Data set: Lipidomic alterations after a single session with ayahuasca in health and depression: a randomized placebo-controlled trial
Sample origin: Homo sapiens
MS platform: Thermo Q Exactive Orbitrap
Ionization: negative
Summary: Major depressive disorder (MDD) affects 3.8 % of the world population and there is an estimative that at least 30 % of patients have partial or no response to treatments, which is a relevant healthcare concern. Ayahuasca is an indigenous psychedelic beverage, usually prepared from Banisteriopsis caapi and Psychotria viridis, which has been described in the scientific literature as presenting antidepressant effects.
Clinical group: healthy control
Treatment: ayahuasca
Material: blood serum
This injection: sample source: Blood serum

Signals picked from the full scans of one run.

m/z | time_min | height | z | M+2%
705.6759 | 10.79 | 4.9e5 | - | -
572.8767 | 10.79 | 4.4e5 | - | -
183.0330 | 10.79 | 3.2e5 | - | -
760.4051 | 10.79 | 2.9e5 | - | -
378.9851 | 10.79 | 2.8e5 | - | -
552.3642 | 10.79 | 2.8e5 | - | -
217.0881 | 10.79 | 2.6e5 | - | -
299.1864 | 10.79 | 2.5e5 | - | -
289.1294 | 10.79 | 2.4e5 | - | -
151.0399 | 10.79 | 2.3e5 | - | -
141.0110 | 10.81 | 4.8e5 | - | -
401.2181 | 10.81 | 4.1e5 | - | -
651.2469 | 10.81 | 3.2e5 | - | -
334.9384 | 10.82 | 3.2e5 | - | -
100.9336 | 10.82 | 2.7e5 | - | -
323.2204 | 10.82 | 2.4e5 | - | -
403.2336 | 10.82 | 2.2e5 | - | -
224.0233 | 10.83 | 3.1e5 | - | -
478.9852 | 10.83 | 3.1e5 | - | -
621.0013 | 10.83 | 2.9e5 | - | -
141.0616 | 10.83 | 2.6e5 | - | -
410.4085 | 10.83 | 2.4e5 | - | -
223.0282 | 10.83 | 1.7e5 | - | -
442.9796 | 10.84 | 2.8e5 | - | -
216.0044 | 10.85 | 3.0e5 | - | -
803.7491 | 10.85 | 2.9e5 | - | -
418.9676 | 10.87 | 4.3e5 | - | -
507.4783 | 10.87 | 3.8e5 | - | -
494.5026 | 10.87 | 3.5e5 | - | -
556.8566 | 10.87 | 2.9e5 | - | -
312.8993 | 10.87 | 1.8e5 | - | -
297.0081 | 10.88 | 3.6e5 | - | -
738.5085 | 10.88 | 3.4e5 | - | -
397.9308 | 10.88 | 2.4e5 | - | -
500.9165 | 10.88 | 2.2e5 | - | -
345.1920 | 10.88 | 2.0e5 | - | -
799.5533 | 10.88 | 1.9e5 | - | -
745.7074 | 10.89 | 3.9e5 | - | -
461.2397 | 10.89 | 3.0e5 | - | -
361.1869 | 10.89 | 2.8e5 | - | -
655.5076 | 10.90 | 3.9e5 | - | -
203.9999 | 10.90 | 2.2e5 | - | -
351.2519 | 10.90 | 2.0e5 | - | -
791.7492 | 10.91 | 3.4e5 | - | -
417.2499 | 10.92 | 2.3e5 | - | -
385.1868 | 10.92 | 2.2e5 | - | -
375.2386 | 10.92 | 2.1e5 | - | -
301.2022 | 10.92 | 2.0e5 | - | -
224.0232 | 10.94 | 3.2e5 | - | -
312.9730 | 10.94 | 2.3e5 | - | -
381.2625 | 10.94 | 2.3e5 | - | -
328.9589 | 10.95 | 3.2e5 | - | -
347.1712 | 10.95 | 2.7e5 | - | -
202.9969 | 10.95 | 2.7e5 | - | -
433.2080 | 10.95 | 2.2e5 | - | -
174.9924 | 10.95 | 2.0e5 | - | -
437.4361 | 10.96 | 4.8e5 | - | -
203.9826 | 10.96 | 4.2e5 | - | -
424.4244 | 10.96 | 3.1e5 | - | -
416.9758 | 10.97 | 4.4e5 | - | -
585.3314 | 10.97 | 3.5e5 | - | -
689.6812 | 10.97 | 3.1e5 | - | -
403.2337 | 10.97 | 2.8e5 | - | -
290.8837 | 10.97 | 2.3e5 | - | -
303.1814 | 10.97 | 2.2e5 | - | -
759.4039 | 10.98 | 3.9e5 | - | -
549.3650 | 10.98 | 3.2e5 | - | -
209.9690 | 10.98 | 3.1e5 | - | -
615.2692 | 10.98 | 2.5e5 | - | -
245.1393 | 10.98 | 2.3e5 | - | -
303.1449 | 10.98 | 2.2e5 | - | -
217.0137 | 10.99 | 4.9e5 | - | -
952.8291 | 10.99 | 3.8e5 | 1 | -
845.7966 | 10.99 | 2.3e5 | - | -
227.0927 | 10.99 | 2.0e5 | - | -
389.2904 | 10.99 | 1.9e5 | - | -
925.8103 | 11.01 | 4.9e5 | - | -
680.6201 | 11.01 | 4.3e5 | - | -
747.7235 | 11.01 | 4.1e5 | 1 | -
709.6098 | 11.01 | 3.8e5 | - | -
202.0295 | 11.01 | 3.4e5 | - | -
305.1608 | 11.01 | 2.9e5 | - | -
229.1080 | 11.01 | 2.9e5 | - | -
603.2511 | 11.01 | 2.8e5 | - | -
651.2460 | 11.01 | 2.3e5 | - | -
287.1137 | 11.01 | 1.9e5 | - | -
275.0263 | 11.02 | 2.5e5 | - | -
125.0431 | 11.02 | 2.0e5 | - | -
306.0266 | 11.03 | 3.0e5 | - | -
280.9789 | 11.04 | 3.2e5 | - | -
299.1863 | 11.04 | 3.2e5 | - | -
681.6232 | 11.04 | 2.4e5 | - | -
772.5286 | 11.05 | 3.7e5 | - | -
300.0807 | 11.05 | 3.1e5 | - | -
447.2708 | 11.05 | 3.0e5 | - | -
437.0264 | 11.05 | 2.4e5 | - | -
889.5123 | 11.07 | 3.4e5 | - | -
377.9667 | 11.07 | 2.7e5 | - | -
353.3425 | 11.07 | 2.1e5 | - | -
839.5747 | 11.08 | 4.9e5 | - | -
937.5945 | 11.08 | 4.2e5 | - | -
361.2233 | 11.08 | 2.8e5 | - | -
358.9619 | 11.08 | 2.7e5 | - | -
206.9945 | 11.08 | 2.6e5 | - | -
194.9886 | 11.08 | 2.3e5 | - | -
153.0919 | 11.08 | 1.9e5 | - | -
714.5080 | 11.09 | 3.5e5 | - | -
469.0292 | 11.09 | 3.4e5 | - | -
287.0448 | 11.09 | 2.6e5 | - | -
215.1289 | 11.09 | 2.6e5 | - | -
182.9885 | 11.09 | 2.6e5 | - | -
702.5965 | 11.10 | 3.1e5 | - | -
173.0818 | 11.10 | 2.8e5 | - | -
951.5636 | 11.10 | 2.7e5 | - | -
387.1664 | 11.10 | 2.6e5 | - | -
338.2396 | 11.10 | 2.5e5 | - | -
708.6522 | 11.11 | 5.0e5 | - | -
1066.5482 | 11.11 | 3.3e5 | - | -
415.1972 | 11.11 | 3.0e5 | - | -
371.1710 | 11.11 | 2.8e5 | - | -
303.1815 | 11.11 | 2.6e5 | - | -
150.0018 | 11.11 | 2.5e5 | - | -
217.0137 | 11.13 | 5.0e5 | - | -
141.0224 | 11.13 | 4.9e5 | - | -
853.5342 | 11.13 | 4.3e5 | - | -
919.5682 | 11.13 | 3.9e5 | 1 | -
350.9477 | 11.13 | 3.8e5 | - | -
789.7697 | 11.13 | 3.7e5 | - | -
603.2513 | 11.13 | 3.7e5 | - | -
849.6315 | 11.13 | 3.2e5 | - | -
417.2494 | 11.13 | 3.0e5 | - | -
373.2232 | 11.13 | 2.6e5 | - | -
796.5678 | 11.13 | 2.0e5 | - | -
283.1552 | 11.14 | 2.5e5 | - | -
405.2131 | 11.14 | 2.2e5 | - | -
837.5582 | 11.15 | 2.6e5 | - | -
151.0400 | 11.15 | 2.5e5 | - | -
925.5766 | 11.16 | 4.8e5 | - | -
224.0232 | 11.16 | 2.5e5 | - | -
365.0317 | 11.17 | 3.4e5 | - | -
300.0808 | 11.17 | 3.2e5 | - | -
399.2026 | 11.17 | 3.0e5 | - | -
1067.5507 | 11.17 | 3.0e5 | - | -
389.2182 | 11.17 | 2.9e5 | - | -
466.4710 | 11.17 | 2.5e5 | - | -
615.2693 | 11.18 | 3.9e5 | - | -
875.5721 | 11.20 | 5.1e5 | - | -
876.5741 | 11.20 | 4.7e5 | - | -
255.1238 | 11.20 | 3.8e5 | - | -
1005.5535 | 11.20 | 3.6e5 | - | -
619.3002 | 11.20 | 3.5e5 | - | -
879.5295 | 11.20 | 3.4e5 | - | -
457.2455 | 11.20 | 3.0e5 | - | -
1008.5834 | 11.20 | 2.9e5 | - | -
216.9173 | 11.20 | 2.1e5 | - | -
140.9724 | 11.20 | 2.0e5 | - | -
1003.6069 | 11.21 | 4.7e5 | 1 | -
926.5786 | 11.21 | 4.6e5 | - | -
882.6245 | 11.21 | 4.4e5 | - | -
1113.5679 | 11.21 | 4.3e5 | - | -
910.5635 | 11.21 | 3.5e5 | - | -
479.4834 | 11.21 | 3.4e5 | - | -
309.1736 | 11.21 | 3.1e5 | - | -
509.3516 | 11.21 | 3.0e5 | - | -
361.2234 | 11.21 | 2.7e5 | - | -
854.5344 | 11.21 | 2.7e5 | - | -
1006.5810 | 11.22 | 5.0e5 | - | -
881.6214 | 11.22 | 4.8e5 | - | -
125.0431 | 11.22 | 2.4e5 | - | -
141.0221 | 11.23 | 4.2e5 | - | -
418.9676 | 11.23 | 3.9e5 | - | -
831.8169 | 11.23 | 3.1e5 | - | -
503.2865 | 11.24 | 3.8e5 | - | -
129.0193 | 11.24 | 2.6e5 | - | -
355.1764 | 11.24 | 2.2e5 | - | -
801.5527 | 11.26 | 3.9e5 | - | -
1075.5920 | 11.26 | 3.4e5 | 1 | -
336.9644 | 11.26 | 3.1e5 | - | -
457.9991 | 11.26 | 3.0e5 | - | -
1057.5792 | 11.26 | 2.7e5 | - | -
804.5161 | 11.26 | 2.6e5 | - | -
419.2652 | 11.26 | 2.4e5 | - | -
977.9211 | 11.27 | 4.2e5 | - | -
592.6122 | 11.27 | 4.0e5 | - | -
897.6396 | 11.27 | 3.5e5 | - | -
835.6154 | 11.27 | 3.4e5 | - | -
949.5687 | 11.27 | 2.9e5 | - | -
489.1909 | 11.27 | 2.8e5 | - | -
327.1447 | 11.27 | 2.1e5 | - | -
988.5692 | 11.28 | 4.4e5 | - | -
747.5819 | 11.28 | 4.2e5 | - | -
141.0112 | 11.28 | 4.1e5 | - | -
899.6153 | 11.28 | 3.0e5 | - | -
102.8495 | 11.28 | 1.9e5 | - | -
989.5735 | 11.29 | 4.6e5 | - | -
447.2711 | 11.29 | 3.4e5 | - | -
319.1396 | 11.29 | 2.6e5 | - | -
807.6218 | 11.30 | 3.9e5 | - | -
168.9141 | 11.30 | 3.5e5 | - | -
1007.6329 | 11.30 | 2.8e5 | - | -
